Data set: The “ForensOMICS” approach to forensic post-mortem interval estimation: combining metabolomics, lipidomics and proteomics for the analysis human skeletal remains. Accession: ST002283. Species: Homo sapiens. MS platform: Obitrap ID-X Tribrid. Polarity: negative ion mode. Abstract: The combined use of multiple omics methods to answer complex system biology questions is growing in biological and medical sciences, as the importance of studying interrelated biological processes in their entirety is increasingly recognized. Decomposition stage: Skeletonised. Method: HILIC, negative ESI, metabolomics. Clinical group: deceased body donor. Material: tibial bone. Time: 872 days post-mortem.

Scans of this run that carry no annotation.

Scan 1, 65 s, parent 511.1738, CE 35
333.0721 100
465.1685 67
102.9562 63
238.9306 58
170.9433 39
306.9159 35
100.9330 32
158.9749 30
112.9848 24
80.9939 24
158.0103 24
374.8467 22
250.7672 21
115.9979 18

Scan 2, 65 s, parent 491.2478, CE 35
100.9330 100
158.9747 81
115.9200 57
445.3515 14
268.9604 9
322.8201 8
210.9903 8
466.7430 8

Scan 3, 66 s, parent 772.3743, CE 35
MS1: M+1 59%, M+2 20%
158.9743 100
726.4779 57
115.9200 37
100.9330 36
591.0394 32
162.0445 26
161.8154 25
128.1018 25
157.8132 24
133.1574 23
150.1229 22
114.0769 21
104.0174 18

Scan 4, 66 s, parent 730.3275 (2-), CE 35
173.4023 100
173.4118 45
684.4308 32
594.3821 21
462.2838 17
305.3106 14
748.9811 13
226.6716 12
206.0467 12
411.0219 12
194.1498 12
188.4299 12
685.6854 12
303.4409 12
209.3746 11
201.8690 11
284.5005 11
238.9646 11

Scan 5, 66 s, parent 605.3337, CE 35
100.9331 100
158.9748 85
115.9202 71
112.9853 44
439.3196 27
513.4114 27
100.9851 26
503.3470 26
504.1590 25
175.1447 24

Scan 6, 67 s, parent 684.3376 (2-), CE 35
173.4047 100
147.3152 54
147.3053 32
147.3251 22
147.2960 19
958.3500 19
147.3337 18
876.0032 15
307.8957 14
147.3601 14
147.3420 14
147.2874 13
181.5302 13
141.6675 12
125.3769 10

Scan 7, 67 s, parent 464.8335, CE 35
260.8722 100
328.8593 71
270.0126 21
321.0730 19
260.8589 19
123.0273 19
382.0795 18
101.8978 18
146.9222 17
130.1616 16

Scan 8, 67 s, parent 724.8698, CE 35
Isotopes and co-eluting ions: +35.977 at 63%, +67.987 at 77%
248.9003 100
452.8618 76
478.6671 72
680.5105 70
384.8748 66
565.6146 63
116.9098 63
185.1750 60
112.9859 60
354.0072 55

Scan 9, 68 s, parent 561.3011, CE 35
112.9847 100
98.9386 72
109.0724 64
165.0225 63
137.8435 55
78.9741 54
99.0386 49

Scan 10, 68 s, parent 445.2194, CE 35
112.9849 100
68.9952 27
181.0376 7
363.0488 7
144.8805 6
130.1457 6
119.0707 6
70.9419 5

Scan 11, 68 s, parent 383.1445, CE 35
84.0086 100
356.0924 96
277.3141 80
133.0946 78
271.0511 76
171.0787 76
201.1207 74
283.1714 74
97.0343 73
122.0641 70

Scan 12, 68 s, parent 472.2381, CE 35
408.2922 100
81.9503 92
254.7854 91
240.2791 90
204.1862 85
110.0912 81

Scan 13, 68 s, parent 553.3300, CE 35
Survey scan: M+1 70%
100.9329 100
158.9749 95
115.9199 49
258.0373 40
120.1606 40
129.1143 39
315.7470 38
103.9508 37
100.0686 36

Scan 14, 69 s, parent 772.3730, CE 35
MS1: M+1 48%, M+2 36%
594.3792 100
158.9747 77
100.9329 60
462.2834 52
458.4020 48
574.4704 47
256.0807 46
377.6517 45
115.9203 43
213.1087 42
266.9111 39
188.1228 38
227.9536 38
180.0071 38
108.8787 24
95.8540 22
93.1065 22
85.8753 21

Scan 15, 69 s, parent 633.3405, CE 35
79.0136 100
622.8482 98
279.1169 95
147.1192 95
78.8698 93
166.1590 93
483.1194 92
347.1121 90
191.9588 87
215.9491 86

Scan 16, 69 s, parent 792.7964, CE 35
755.1731 100
252.2169 99
163.9307 98
304.8132 97
625.1605 95
309.3522 86
134.0288 75
112.9848 72
109.9248 70
139.0948 69
132.1685 66
138.8561 65
111.8573 60
114.9093 58
113.0120 56

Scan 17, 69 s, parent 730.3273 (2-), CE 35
173.4039 100
684.4286 29
552.3353 27
158.9748 22
594.3802 14
768.6757 14
601.9002 12
253.9805 12
1019.6339 12
433.5725 11
252.9088 11
200.8675 10
189.1993 10
195.8495 10
163.3637 9
160.5695 9
143.5066 8

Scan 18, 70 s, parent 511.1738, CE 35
333.0723 100
102.9563 73
465.1680 60
238.9309 32
315.0620 29
121.8720 26
231.7914 26
337.7166 25
249.9552 24
258.1302 24
347.1427 23
359.7701 21

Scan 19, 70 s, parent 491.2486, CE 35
100.9330 100
158.9747 68
115.9201 59
331.2648 8
394.7809 8
436.7530 7
167.1536 7

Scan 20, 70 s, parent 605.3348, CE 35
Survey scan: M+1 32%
100.9330 100
158.9743 79
112.9850 65
115.9202 50
391.8725 35
251.2373 30
290.1568 30
355.2612 29
100.9367 26
210.9111 26
287.8673 23
326.7035 23

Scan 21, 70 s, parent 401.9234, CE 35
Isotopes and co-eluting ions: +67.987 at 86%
129.9751 100
254.1170 28
201.1942 26
233.9639 23
66.0974 23
184.9052 22
128.9922 22

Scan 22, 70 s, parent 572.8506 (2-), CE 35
173.4060 100
147.3124 56
147.3214 25
526.3390 24
147.3025 24
147.2946 21
147.3312 21
317.4483 16
839.2386 15
147.3399 15
275.0860 15
854.4116 14
147.2852 14
548.8225 14
855.6356 14
307.2078 12
174.0823 12
147.2500 12

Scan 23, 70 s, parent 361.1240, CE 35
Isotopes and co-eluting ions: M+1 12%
61.9878 100
173.4035 71
173.4126 17
61.5668 8
279.2553 7
260.5925 7
123.7555 7
107.2695 7
147.4680 7
91.0395 7
63.7410 7
73.6768 6
67.8052 6

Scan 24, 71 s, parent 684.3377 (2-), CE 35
173.4045 100
792.0179 12
1059.4160 10
1145.5916 9
672.6969 9
333.5244 8
187.5057 8
201.0621 8
807.5082 8
196.7488 8
378.2051 8
141.4352 6
160.5836 6
123.9026 6

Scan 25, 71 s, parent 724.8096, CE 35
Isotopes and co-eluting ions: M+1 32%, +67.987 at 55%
248.9002 100
112.9854 90
316.8889 54
452.8606 49
518.5383 49
621.8467 46
594.6760 43
579.0837 43
104.8693 41
188.7852 38
130.9860 34

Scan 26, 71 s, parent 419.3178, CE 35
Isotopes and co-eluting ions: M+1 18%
89.0238 100
148.9563 34
105.8859 28
331.1815 28
103.9202 27
153.8129 27
106.1452 24

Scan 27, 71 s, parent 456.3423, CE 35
392.2343 100
410.2454 94
355.7857 27
127.9143 27
152.0282 24
98.1223 22

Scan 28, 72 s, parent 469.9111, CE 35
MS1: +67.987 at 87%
129.9751 100
70.8879 55
446.1582 52
213.1218 49
126.0087 47
148.0725 45
124.9326 44
93.9966 43

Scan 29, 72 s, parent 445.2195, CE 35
112.9850 100
68.9952 33
161.9972 6
344.8010 6
257.3190 6
307.2704 5

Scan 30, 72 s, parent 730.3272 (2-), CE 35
173.4032 100
594.3824 28
173.4124 22
684.4328 17
158.9742 16
850.3879 13
726.1649 12
316.1526 12
552.3350 11
322.8443 11
197.1125 10
258.9433 10
152.2938 9
155.8644 8
148.2609 8
148.4688 7
129.0093 7

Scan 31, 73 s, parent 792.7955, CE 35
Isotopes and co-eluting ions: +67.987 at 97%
325.7404 100
728.0005 99
485.5602 88
737.6384 83
380.7816 83
233.1405 81
266.9184 79
168.9129 66
166.0880 65
119.9263 63
144.8735 58
119.0352 56
100.0462 47

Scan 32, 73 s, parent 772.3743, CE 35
158.9749 100
115.9199 59
169.0490 54
100.9329 54
285.2553 46
111.1095 36
85.0490 20

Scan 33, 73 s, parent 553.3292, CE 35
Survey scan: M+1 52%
100.9330 100
481.2150 61
271.8589 59
115.8525 57
75.0761 55

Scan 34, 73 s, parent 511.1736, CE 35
333.0721 100
465.1695 90
102.9563 50
238.9304 48
112.9848 46
281.9554 35
327.0798 31
83.8727 31
382.9528 31
158.9746 27
163.9384 27
221.1761 26

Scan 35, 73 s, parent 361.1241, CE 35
61.9879 100
89.9140 5
108.9137 5
188.8467 5

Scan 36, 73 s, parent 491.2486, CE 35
158.9747 100
100.9330 97
115.9201 53
331.2659 10
410.1001 10
376.7984 9
138.9691 8
445.3513 8
73.9925 8
463.1657 8
200.0738 7

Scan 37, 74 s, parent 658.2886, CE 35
480.2956 100
612.3923 53
158.9745 12
375.2383 10
462.2861 8
100.9330 8
148.8152 6
178.1047 6
154.0787 5
162.9709 5

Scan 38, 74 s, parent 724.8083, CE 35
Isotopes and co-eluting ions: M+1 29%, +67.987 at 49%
248.9007 100
112.9854 80
316.8868 62
452.8629 60
475.0605 55
520.8487 47
272.9999 45
127.0611 44

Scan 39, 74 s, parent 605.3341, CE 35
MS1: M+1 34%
100.9330 100
158.9747 92
115.9201 48
112.9848 36
147.0672 21
301.7724 20
247.8069 20
109.1311 19
577.9947 19
117.9316 19

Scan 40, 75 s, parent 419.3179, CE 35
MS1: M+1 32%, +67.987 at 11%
89.0238 100
375.2734 31
357.2809 23
189.0432 19
330.1841 18
140.1397 16
262.8629 16
96.9430 16

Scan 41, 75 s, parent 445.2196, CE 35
112.9850 100
68.9953 38
104.9533 13
236.7698 6
171.1529 6
124.1448 5

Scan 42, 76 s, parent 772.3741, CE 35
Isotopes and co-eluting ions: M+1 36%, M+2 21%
594.3824 100
158.9747 88
100.9329 72
115.9201 68
479.4772 58
344.8900 57
736.1964 57
563.7565 56
504.9052 51
233.8078 47
156.2062 44
153.8444 43
177.9422 42
191.8171 41
107.1432 31

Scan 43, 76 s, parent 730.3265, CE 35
100.9336 100
684.4333 78
158.9747 71
594.3817 58
235.0260 47
552.3372 45
652.1721 38
349.7057 37
401.8038 35
100.1016 32
212.7979 32

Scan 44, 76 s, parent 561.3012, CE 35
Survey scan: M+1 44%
112.9851 100
541.7231 87
275.8860 70
187.1576 69
172.0424 68
494.7903 67
484.6671 63

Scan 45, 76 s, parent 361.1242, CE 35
61.9878 100
75.0195 6
198.0802 6
62.9633 6

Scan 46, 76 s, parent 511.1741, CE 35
333.0719 100
102.9562 66
465.1691 60
238.9305 33
306.9169 28
328.8691 25
112.9850 22
179.0410 20
135.9028 20
290.0094 20
438.4728 20
260.2468 20

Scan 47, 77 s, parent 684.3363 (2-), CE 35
173.4069 100
237.9911 14
312.1541 14
451.9858 12
752.1544 12
602.7515 12
457.4756 12
1338.0043 12
687.4798 12
570.3469 12
491.2997 11
171.5084 11
145.2621 10
121.9432 10
188.1341 10
125.4289 9
184.8334 9
141.8491 8

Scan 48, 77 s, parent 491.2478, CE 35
158.9746 100
100.9330 62
115.9200 50
331.2659 21
298.7062 11
88.9567 10

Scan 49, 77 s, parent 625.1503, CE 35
100.9330 100
158.9751 52
387.7826 42
129.0264 42
609.3541 41
284.9301 40
191.8828 38
147.0744 37
151.0736 35

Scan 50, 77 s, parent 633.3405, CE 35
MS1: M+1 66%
392.0733 100
320.7299 93
440.2325 86
544.1878 84
360.9305 81
309.7517 79
274.1664 75
349.2326 72
158.9744 71

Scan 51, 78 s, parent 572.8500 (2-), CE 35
173.4021 100
173.4116 53
406.5404 20
283.0367 17
233.1568 17
249.0972 16
236.1640 16
436.4717 15
168.4518 15
107.5467 14
123.3213 13
174.2229 13
119.3534 11
126.7921 10
111.1989 9

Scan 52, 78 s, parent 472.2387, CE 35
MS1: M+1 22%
424.4388 100
87.1151 100
275.9180 95
172.8744 89
151.0887 83
74.9543 72

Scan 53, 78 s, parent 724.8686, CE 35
112.9858 100
248.9002 72
384.8756 46
335.1484 41
290.2800 40
721.5552 40
165.8030 37

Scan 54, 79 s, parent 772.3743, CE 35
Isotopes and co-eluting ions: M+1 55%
158.9745 100
100.9330 97
115.9201 55
647.3861 46
594.3804 42
680.4179 42
524.3768 41
441.4591 40
176.1806 36
330.1070 34
148.9879 32
122.8401 28
103.0921 26
107.0818 26
115.9024 25
94.0665 21

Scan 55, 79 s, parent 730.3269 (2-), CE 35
173.4109 100
173.4011 96
552.3341 45
684.4332 39
158.9749 22
594.3827 20
485.8929 19
386.3750 18
285.1051 18
481.4398 18
284.7362 18
232.7591 17
606.9780 17
275.2736 16
152.0307 15
313.1079 15
239.1371 15
178.3498 14

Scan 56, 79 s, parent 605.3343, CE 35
100.9331 100
158.9746 70
115.9203 41
450.8507 39
188.0210 31
249.9095 31
122.1132 30
492.1304 30
329.2368 29
486.9779 29
148.1575 29
112.9852 28
525.4506 26

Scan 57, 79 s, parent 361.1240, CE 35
61.9879 100
315.9857 8
136.9543 7
209.1068 6

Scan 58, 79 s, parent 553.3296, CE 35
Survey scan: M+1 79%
158.9748 100
100.9330 77
494.4619 47
342.6827 44
277.2081 44
128.0040 41
480.1148 40
225.9994 39
209.8414 37
332.7242 36
133.8695 36
153.9763 36
85.0773 35
138.9043 33

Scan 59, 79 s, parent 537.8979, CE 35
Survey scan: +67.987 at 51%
173.4067 100
129.9747 12
85.1892 9
71.1876 9
75.7394 8
77.7914 8
81.9614 8

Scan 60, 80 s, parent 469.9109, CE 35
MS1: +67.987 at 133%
129.9749 100
139.0702 36
110.8964 25
112.0125 24

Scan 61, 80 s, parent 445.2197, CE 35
112.9849 100
68.9952 29
240.9275 7
104.9532 7
351.1584 6
84.8645 5
253.7990 5
382.7600 5
317.2106 5
155.1691 5
80.8688 5

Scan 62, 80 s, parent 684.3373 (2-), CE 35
173.4061 100
915.1287 10
763.4786 9
194.4467 9
213.8911 8
795.9911 8
214.0158 8
156.0694 8
195.2571 8
326.6750 7
150.9964 7
343.4734 7
215.1878 7
238.3884 7
172.3458 7
148.6177 6
159.1262 6
124.8109 6

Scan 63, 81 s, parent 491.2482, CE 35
158.9746 100
100.9330 93
115.9200 59
445.3496 17
331.2648 13
285.1292 10
273.2899 10
133.9624 9
143.0185 8
147.8097 8

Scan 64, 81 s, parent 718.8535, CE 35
174.9561 100
242.9420 53
144.9678 45
431.8473 44
442.3668 43
193.2144 41
117.1329 41
374.8928 41

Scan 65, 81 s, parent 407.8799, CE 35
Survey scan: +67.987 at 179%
271.9052 100
74.0788 61
249.0448 56
343.0226 52

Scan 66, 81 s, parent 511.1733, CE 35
333.0725 100
465.1691 87
102.9562 82
238.8698 55
158.9746 46
238.9306 42
306.9168 38
374.8437 37
240.0410 31
465.4320 28
139.9029 28
236.0832 27
286.7755 26
357.0343 26

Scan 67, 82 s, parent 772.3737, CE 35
594.3839 100
158.9746 78
504.4475 78
100.9331 77
393.0174 69
735.7875 69
498.5351 69
418.7094 66
310.1596 62
178.9382 56
115.9199 53
147.8962 47
110.0760 41
97.0876 31

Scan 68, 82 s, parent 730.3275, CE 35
594.3849 100
158.9755 85
100.9334 83
684.4330 78
552.3379 75
115.9206 54
700.4742 44
222.2670 40
294.0759 40
83.9097 35

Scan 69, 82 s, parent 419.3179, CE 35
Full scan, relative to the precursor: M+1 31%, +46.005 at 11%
89.0238 100
357.2815 28
216.9434 16
327.9250 12

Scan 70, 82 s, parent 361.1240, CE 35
61.9878 100
350.4236 8
226.0854 7
178.1338 7
164.0130 6

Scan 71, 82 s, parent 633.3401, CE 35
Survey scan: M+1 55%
434.3927 100
337.7695 94
213.8219 91
114.9820 90
287.9218 87
320.1579 85
159.1794 81

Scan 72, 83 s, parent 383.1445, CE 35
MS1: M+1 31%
296.9401 100
213.9113 98
244.2832 94
182.8514 88
166.1557 87
84.0085 85
191.9885 85

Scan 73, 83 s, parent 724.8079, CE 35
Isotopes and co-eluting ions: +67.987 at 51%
248.9000 100
112.9857 88
561.6431 87
216.9166 83
452.8621 79
690.6783 77
344.1761 75
619.5430 67
99.9555 65
89.0525 63

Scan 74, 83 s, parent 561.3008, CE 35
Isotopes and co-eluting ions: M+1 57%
173.4107 100
173.4012 70
137.7045 18
427.4504 18
363.9616 18
144.7633 17
76.0329 17
113.6599 17
